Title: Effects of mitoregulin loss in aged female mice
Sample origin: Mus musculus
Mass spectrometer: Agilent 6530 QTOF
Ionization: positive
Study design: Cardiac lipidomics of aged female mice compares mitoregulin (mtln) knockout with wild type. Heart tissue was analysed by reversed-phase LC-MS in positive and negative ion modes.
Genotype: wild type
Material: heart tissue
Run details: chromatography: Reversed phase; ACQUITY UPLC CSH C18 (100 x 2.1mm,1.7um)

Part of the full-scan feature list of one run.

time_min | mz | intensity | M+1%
7.64 | 731.609 | 4.7e5 | 43
7.65 | 744.588 | 4.8e4 | 45
7.66 | 1568.167 | 3.2e5 | 99
7.66 | 860.618 | 1.3e5 | 54
7.66 | 1584.137 | 4.5e4 | 101
7.67 | 750.546 | 3.6e5 | 45
7.68 | 734.572 | 4.4e6 | 45
7.68 | 1468.134 | 4.8e4 | 87
7.71 | 770.605 | 3.5e4 | 47
7.72 | 1594.182 | 2.0e5 | 103
7.73 | 1494.148 | 1.1e5 | 93
7.73 | 776.560 | 1.0e5 | 46
7.74 | 102.128 | 4.3e5 | 7
7.74 | 116.143 | 1.1e5 | 9
7.76 | 1520.167 | 3.6e5 | 94
7.76 | 757.624 | 3.4e5 | 49
7.76 | 782.569 | 8.7e4 | -
7.77 | 760.588 | 1.1e7 | 48
7.77 | 760.804 | 6.3e5 | 47
7.77 | 700.528 | 6.3e4 | 41
7.77 | 764.587 | 4.7e4 | -
7.77 | 762.937 | 3.2e4 | -
7.78 | 752.556 | 4.0e4 | -
7.80 | 1570.181 | 2.0e5 | 99
7.80 | 1552.134 | 1.5e5 | 98
7.84 | 810.605 | 8.7e6 | 52
7.84 | 1620.198 | 1.9e5 | 105
7.84 | 814.600 | 4.4e4 | -
7.85 | 792.558 | 7.6e6 | 52
7.85 | 1584.106 | 7.7e5 | 100
7.85 | 810.826 | 5.4e5 | 51
7.85 | 792.774 | 4.5e5 | 52
7.85 | 1602.152 | 3.5e5 | 102
7.89 | 1628.166 | 7.2e4 | 98
7.89 | 1646.211 | 6.8e4 | 99
7.90 | 836.621 | 2.5e6 | 53
7.90 | 1000.565 | 4.7e4 | 80
7.93 | 750.546 | 6.0e4 | 47
7.95 | 1578.150 | 7.3e4 | 100
7.95 | 1597.199 | 7.1e4 | 51
7.97 | 818.608 | 5.5e5 | 52
7.98 | 786.604 | 7.6e6 | 50
7.98 | 786.818 | 4.7e5 | -
7.98 | 1572.196 | 1.6e5 | 100
7.98 | 788.825 | 5.5e4 | -
7.98 | 790.605 | 3.8e4 | -
7.99 | 808.585 | 1.0e5 | 48
8.05 | 848.620 | 1.1e6 | 56
8.05 | 1554.148 | 6.1e4 | 98
8.08 | 768.557 | 3.8e6 | 49
8.08 | 771.577 | 9.9e4 | -
8.09 | 745.623 | 3.4e5 | 44
8.09 | 1536.103 | 2.8e5 | 98
8.09 | 790.554 | 5.4e4 | 48
8.10 | 718.573 | 1.7e5 | 40
8.10 | 1562.114 | 4.2e4 | 86
8.10 | 776.566 | 3.8e4 | -
8.11 | 794.574 | 3.4e5 | 45
8.11 | 748.588 | 1.4e5 | 41
8.11 | 796.601 | 6.2e4 | -
8.12 | 820.623 | 3.2e5 | 49
8.13 | 862.634 | 1.7e5 | 54
8.15 | 102.128 | 9.7e5 | 8
8.15 | 116.143 | 2.3e5 | 8
8.15 | 118.122 | 3.7e4 | 7
8.16 | 638.656 | 4.1e4 | 43
8.16 | 624.641 | 3.8e4 | 45
8.16 | 858.598 | 3.0e4 | 53
8.17 | 836.620 | 1.5e6 | 53
8.17 | 774.603 | 2.2e5 | 45
8.17 | 537.536 | 9.0e4 | 36
8.18 | 744.583 | 6.1e5 | -
8.18 | 812.619 | 6.1e5 | 50
8.19 | 720.591 | 1.1e5 | 42
8.19 | 771.636 | 8.2e4 | -
8.19 | 1199.983 | 5.3e4 | 83
8.23 | 1342.932 | 4.9e6 | 95
8.23 | 680.483 | 4.6e6 | 48
8.23 | 663.457 | 3.3e6 | 47
8.23 | 1325.903 | 1.9e5 | 95
8.24 | 776.563 | 1.9e6 | 50
8.24 | 778.581 | 4.3e5 | 34
8.24 | 680.683 | 2.6e5 | -
8.24 | 1439.008 | 1.4e5 | 98
8.24 | 1552.114 | 8.4e4 | 101
8.24 | 1347.912 | 5.9e4 | -
8.25 | 736.545 | 1.9e5 | 48
8.27 | 764.578 | 3.8e6 | 54
8.27 | 750.562 | 3.8e6 | 53
8.27 | 1413.007 | 6.6e4 | 100
8.28 | 802.578 | 4.0e4 | 48
8.28 | 634.541 | 3.8e4 | 47
8.29 | 806.572 | 1.4e5 | 50
8.29 | 1348.892 | 4.2e4 | 42
8.30 | 746.607 | 1.9e5 | 43
8.30 | 824.619 | 1.5e5 | 50
8.31 | 850.633 | 3.7e4 | 51
8.35 | 685.438 | 6.5e4 | 44
8.40 | 796.608 | 6.2e4 | 43
8.41 | 822.632 | 3.5e4 | 52
8.42 | 794.574 | 2.9e5 | 48
8.42 | 800.618 | 1.3e5 | 49
8.43 | 658.542 | 7.9e4 | 42
8.43 | 770.583 | 4.7e4 | -
8.47 | 838.635 | 3.6e5 | 51
8.47 | 862.635 | 3.1e5 | 54
8.47 | 702.544 | 3.9e4 | 45
8.49 | 752.562 | 3.2e5 | 43
8.50 | 684.556 | 3.4e4 | 48
8.51 | 778.577 | 1.8e5 | 49
8.51 | 772.622 | 5.5e4 | 47
8.51 | 782.601 | 5.4e4 | -
8.51 | 786.629 | 4.3e4 | -
8.53 | 759.640 | 1.7e6 | 49
8.53 | 781.619 | 8.3e4 | -
8.54 | 729.426 | 1.9e5 | 61
8.55 | 762.605 | 1.2e6 | 48
8.55 | 784.584 | 4.6e4 | -
8.60 | 850.632 | 3.1e4 | 51
8.63 | 741.555 | 5.4e4 | 45
8.64 | 788.619 | 4.8e6 | 50
8.64 | 811.665 | 3.3e5 | 49
8.64 | 1576.226 | 8.7e4 | 99
8.66 | 785.655 | 4.2e5 | 51
8.66 | 728.560 | 7.8e4 | 45
8.68 | 810.601 | 1.6e5 | -
8.69 | 796.589 | 3.5e4 | 50
8.75 | 814.635 | 2.3e5 | 48
8.88 | 615.498 | 7.4e4 | 38
8.88 | 746.571 | 5.9e4 | 44
8.88 | 610.541 | 5.9e4 | 39
8.95 | 636.558 | 1.3e5 | 41
8.95 | 641.513 | 1.0e5 | 40
8.96 | 657.486 | 3.1e4 | 42
8.98 | 773.655 | 2.9e5 | 48
8.98 | 795.635 | 4.8e4 | 52
9.07 | 802.634 | 5.3e4 | 50
9.09 | 804.594 | 1.3e5 | 49
9.11 | 799.670 | 9.9e4 | 50
9.12 | 565.568 | 3.1e5 | 38
9.12 | 652.673 | 2.3e5 | 45
9.12 | 666.689 | 2.3e5 | 44
9.14 | 587.549 | 3.6e4 | 41
9.30 | 691.528 | 4.9e4 | 46
9.34 | 835.666 | 1.2e5 | 50
9.37 | 813.688 | 1.0e6 | 54
9.40 | 787.672 | 1.5e6 | 52
9.40 | 790.649 | 9.1e4 | -
9.40 | 548.505 | 4.2e4 | 39
9.40 | 791.641 | 3.7e4 | 29
9.43 | 809.653 | 1.7e5 | 49
9.43 | 816.654 | 1.2e5 | 47
9.52 | 1142.645 | 4.4e4 | 88
9.53 | 1212.723 | 5.4e4 | 94
9.54 | 617.512 | 3.9e4 | 40
9.56 | 612.556 | 3.6e4 | 41
9.58 | 667.528 | 1.9e5 | 42
9.58 | 662.573 | 1.8e5 | 42
9.58 | 683.502 | 4.1e4 | 44
9.59 | 769.586 | 4.9e4 | 46
9.64 | 638.572 | 3.6e4 | 43
9.65 | 643.529 | 3.9e4 | 40
9.70 | 616.565 | 4.5e4 | 41
9.71 | 594.582 | 4.1e4 | 40
9.73 | 1059.649 | 2.7e5 | 72
9.77 | 570.444 | 9.7e4 | 37
9.82 | 620.598 | 4.0e4 | 45
9.83 | 801.687 | 2.8e5 | 47
9.83 | 642.580 | 4.4e4 | -
9.84 | 823.668 | 5.1e4 | 48
10.01 | 593.599 | 7.8e4 | 40
10.01 | 680.704 | 5.6e4 | 45
10.01 | 694.720 | 5.5e4 | 48
10.24 | 815.703 | 2.9e5 | 49
10.24 | 837.684 | 6.1e4 | 50
10.43 | 647.463 | 2.4e7 | 53
10.49 | 744.593 | 4.9e4 | 51
10.54 | 622.614 | 1.0e5 | 43
10.54 | 709.719 | 3.1e4 | 47
10.55 | 644.596 | 4.5e4 | 43
10.59 | 809.486 | 6.3e4 | 54
10.99 | 118.122 | 6.9e4 | -
11.07 | 814.674 | 2.8e6 | 60
11.08 | 819.628 | 6.4e4 | 56
11.08 | 835.602 | 5.8e4 | 56
11.20 | 117.146 | 4.0e4 | -
11.24 | 103.131 | 1.6e5 | -
11.24 | 130.159 | 5.8e4 | -
11.32 | 672.628 | 3.4e4 | 46
11.39 | 102.128 | 2.0e6 | -
11.43 | 116.143 | 5.0e5 | -
11.62 | 1563.011 | 2.0e5 | 99
11.65 | 812.659 | 7.6e6 | 61
11.65 | 795.633 | 5.9e5 | 59
11.65 | 812.881 | 4.7e5 | 59
11.65 | 882.737 | 3.0e5 | 65
11.65 | 197.081 | 7.2e4 | 11
11.65 | 840.687 | 3.7e4 | 56
11.65 | 815.014 | 3.2e4 | -
11.66 | 896.751 | 8.8e4 | 65
11.68 | 817.615 | 4.5e5 | 58
11.69 | 833.586 | 5.6e4 | 70
11.91 | 1515.011 | 6.0e5 | 95
11.91 | 1497.982 | 9.1e4 | 93
11.91 | 1519.968 | 7.7e4 | 89
11.94 | 828.687 | 3.9e4 | 59
11.96 | 687.677 | 6.5e4 | 50
11.96 | 774.782 | 3.9e4 | 53
11.96 | 788.797 | 3.2e4 | 58
12.03 | 966.757 | 8.0e4 | 69
12.03 | 1541.022 | 3.6e4 | 99
12.03 | 1565.021 | 2.9e4 | 99
12.14 | 882.737 | 4.7e5 | 65
12.14 | 916.741 | 3.5e4 | 63
12.16 | 892.741 | 6.7e4 | -
12.20 | 1467.011 | 6.4e5 | 91
12.20 | 1449.981 | 1.1e5 | 91
12.20 | 1471.967 | 8.0e4 | 82
12.21 | 942.758 | 2.2e5 | 67
12.22 | 798.677 | 6.1e4 | 57
12.26 | 992.773 | 3.6e5 | 70
12.32 | 1493.024 | 7.7e4 | 90
12.32 | 866.725 | 3.3e4 | 62
12.33 | 1517.027 | 2.9e5 | 95
12.33 | 1499.996 | 4.6e4 | 89
12.34 | 816.709 | 6.2e4 | 53
12.43 | 923.714 | 4.8e4 | 64
12.47 | 842.726 | 8.2e4 | 57
12.49 | 994.790 | 2.3e5 | 70
12.49 | 999.744 | 3.4e4 | 69
12.49 | 973.729 | 3.3e4 | 68
12.52 | 968.774 | 2.2e5 | 68
12.54 | 868.742 | 2.5e5 | 59
12.54 | 938.818 | 3.5e4 | 64
12.55 | 892.741 | 1.7e5 | 60
12.55 | 942.757 | 1.1e5 | 65
12.55 | 970.780 | 5.8e4 | -
12.59 | 918.758 | 3.5e5 | 64
12.59 | 988.835 | 3.0e4 | -
12.60 | 1469.025 | 4.0e5 | 91
12.60 | 1451.996 | 6.8e4 | 90
12.60 | 899.712 | 6.1e4 | 60
12.60 | 1473.981 | 3.1e4 | 86
12.61 | 894.759 | 1.1e6 | 65
12.61 | 964.833 | 1.4e5 | 67
12.61 | 978.850 | 7.6e4 | 67
12.67 | 944.777 | 2.0e6 | 68
12.67 | 1014.853 | 1.4e5 | 70
12.67 | 1028.868 | 8.5e4 | -
12.71 | 1496.026 | 4.4e4 | 49
12.74 | 968.762 | 3.6e5 | 67
12.74 | 969.766 | 2.5e5 | -
12.74 | 869.737 | 4.2e4 | -
12.75 | 968.770 | 3.5e5 | 69
12.75 | 973.743 | 3.4e4 | -
12.77 | 970.782 | 2.8e5 | 55
12.77 | 994.784 | 2.4e5 | 70
12.78 | 994.778 | 2.3e5 | 75
12.79 | 975.736 | 3.2e4 | 63
12.80 | 792.704 | 6.7e4 | 51
12.86 | 818.722 | 1.9e5 | 55
12.86 | 888.797 | 3.9e4 | 57
12.88 | 951.740 | 8.6e4 | -
12.90 | 946.785 | 1.1e6 | 70
12.90 | 1016.860 | 9.7e4 | 73
12.90 | 1030.876 | 6.6e4 | 71
12.90 | 925.723 | 6.2e4 | 62
12.91 | 990.844 | 7.7e4 | 69
12.91 | 1004.860 | 5.1e4 | 68
12.92 | 920.770 | 8.7e5 | 70
12.92 | 849.692 | 4.0e4 | 53
12.93 | 844.735 | 7.6e5 | 61
12.93 | 914.813 | 1.2e5 | 62
12.93 | 928.828 | 7.5e4 | 62
12.97 | 944.761 | 2.7e5 | 65
12.98 | 870.749 | 1.5e6 | 60
12.98 | 970.777 | 4.9e5 | 69
12.98 | 996.792 | 2.6e5 | 69
12.98 | 954.839 | 1.3e5 | 63
12.98 | 1471.021 | 1.1e5 | 87
12.98 | 873.751 | 6.5e4 | 16
12.98 | 875.698 | 6.5e4 | 58
12.98 | 700.620 | 5.8e4 | 44
12.99 | 875.709 | 6.6e4 | 58
13.00 | 940.824 | 2.1e5 | 64
13.01 | 868.733 | 1.2e5 | 58
13.06 | 896.765 | 6.8e6 | 64
13.06 | 966.843 | 8.0e5 | 71
13.06 | 894.749 | 4.3e5 | 61
13.06 | 901.721 | 1.9e5 | 59
13.06 | 899.006 | 7.9e4 | -
13.06 | 917.692 | 4.6e4 | 63
13.06 | 953.826 | 4.0e4 | -
13.06 | 978.840 | 3.8e4 | 68
13.06 | 964.824 | 3.6e4 | 70
13.07 | 980.858 | 4.8e5 | 68
13.13 | 990.842 | 3.7e5 | 69
13.13 | 1004.857 | 2.1e5 | 69
13.15 | 920.768 | 3.5e6 | 64
13.15 | 925.735 | 1.1e5 | 58
13.17 | 946.784 | 3.3e6 | 68
13.17 | 1016.861 | 3.2e5 | 72
13.18 | 1030.875 | 1.9e5 | 74
13.18 | 992.850 | 1.4e5 | -
13.19 | 951.741 | 1.1e5 | 64
13.19 | 967.711 | 3.0e4 | 66
13.24 | 858.752 | 1.1e5 | 57
13.26 | 972.798 | 2.8e5 | 70
13.28 | 884.763 | 1.7e5 | 56
13.30 | 884.770 | 1.6e5 | 64
13.32 | 794.721 | 1.1e5 | 51
13.32 | 996.800 | 8.8e4 | 71
13.32 | 908.765 | 5.8e4 | 67
13.32 | 864.799 | 3.0e4 | -
13.33 | 927.741 | 1.2e5 | 61
13.35 | 922.783 | 3.0e6 | 68
13.35 | 992.860 | 3.5e5 | 68
13.35 | 1006.875 | 2.1e5 | 68
13.35 | 714.617 | 4.8e4 | 54
13.35 | 978.844 | 3.2e4 | -
13.36 | 948.802 | 2.1e6 | 68
13.36 | 1018.878 | 2.0e5 | 72
13.36 | 953.759 | 7.5e4 | 64
13.37 | 1032.889 | 1.1e5 | 73
13.39 | 820.739 | 7.7e5 | 58
13.39 | 890.815 | 1.5e5 | 58
13.39 | 904.828 | 7.9e4 | 61
13.41 | 998.814 | 9.0e4 | 67
13.41 | 934.783 | 6.7e4 | 64
13.43 | 846.754 | 2.7e6 | 60
13.43 | 916.832 | 4.0e5 | 63
13.43 | 931.849 | 1.4e5 | -
13.43 | 851.709 | 6.8e4 | 55
13.46 | 893.698 | 3.0e4 | 63
13.48 | 942.849 | 7.0e5 | 66
13.48 | 956.864 | 3.8e5 | 64
13.48 | 877.729 | 1.2e5 | 59
13.48 | 928.829 | 5.5e4 | 60
13.50 | 872.772 | 7.2e6 | 62
13.50 | 873.999 | 2.7e5 | 30
13.54 | 898.788 | 1.2e7 | 65
13.54 | 901.168 | 6.1e4 | -
13.55 | 900.019 | 4.7e5 | 32
13.56 | 968.865 | 8.2e5 | 71
13.56 | 982.878 | 4.5e5 | 69
13.56 | 903.743 | 1.5e5 | 61
13.56 | 954.841 | 7.0e4 | 63
13.56 | 955.843 | 4.4e4 | -
13.56 | 919.714 | 3.5e4 | 64
13.60 | 896.769 | 9.4e5 | 66
13.61 | 922.784 | 3.8e6 | 67
13.61 | 966.841 | 7.5e4 | 66
13.61 | 980.858 | 6.0e4 | 64
13.61 | 936.797 | 3.5e4 | 66
13.61 | 1000.824 | 3.1e4 | 65
13.62 | 992.861 | 3.2e5 | 73
13.62 | 928.757 | 5.9e4 | -
13.63 | 1006.872 | 1.9e5 | 68
13.65 | 927.771 | 9.8e4 | -
13.67 | 948.798 | 2.4e6 | 69
13.67 | 1018.873 | 2.1e5 | 73
13.67 | 690.614 | 4.4e4 | 55
13.68 | 1032.888 | 1.3e5 | 70
13.68 | 834.749 | 9.3e4 | 56
13.69 | 974.812 | 2.1e5 | 68
13.70 | 953.758 | 1.1e5 | 65
13.70 | 930.827 | 6.3e4 | 60
13.71 | 860.766 | 3.2e5 | 58
13.74 | 116.143 | 3.9e5 | 8
13.74 | 130.159 | 4.4e4 | 10
13.75 | 102.128 | 1.5e6 | 8
13.75 | 886.782 | 3.9e5 | 60
13.80 | 872.776 | 1.6e5 | 59
13.80 | 912.807 | 1.1e5 | -
13.80 | 929.764 | 1.0e5 | 65
13.80 | 968.869 | 9.6e4 | 66
13.80 | 982.884 | 7.7e4 | 62
13.80 | 955.782 | 4.8e4 | -
13.81 | 924.809 | 2.7e6 | 66
13.81 | 950.824 | 1.4e6 | 67
13.81 | 898.793 | 8.8e5 | 66
13.81 | 994.887 | 2.8e5 | 69
13.81 | 1008.901 | 1.8e5 | 68
13.81 | 1020.901 | 1.2e5 | 68
13.81 | 1034.916 | 7.0e4 | 70
13.84 | 913.880 | 9.6e4 | 54
13.86 | 829.804 | 7.9e5 | 56
13.86 | 796.742 | 1.1e5 | 52
13.86 | 828.792 | 4.3e4 | -
13.87 | 976.836 | 1.5e5 | 68
13.87 | 892.835 | 1.4e5 | 59
13.87 | 906.839 | 9.6e4 | 59
13.87 | 936.804 | 7.6e4 | 63
13.88 | 822.761 | 8.2e5 | 58
13.89 | 918.851 | 3.7e5 | 64
13.89 | 932.863 | 2.1e5 | 63
13.90 | 853.734 | 6.2e4 | 55
13.92 | 848.783 | 3.6e6 | 60
13.93 | 848.773 | 3.4e6 | 62
13.93 | 849.776 | 2.1e6 | 34
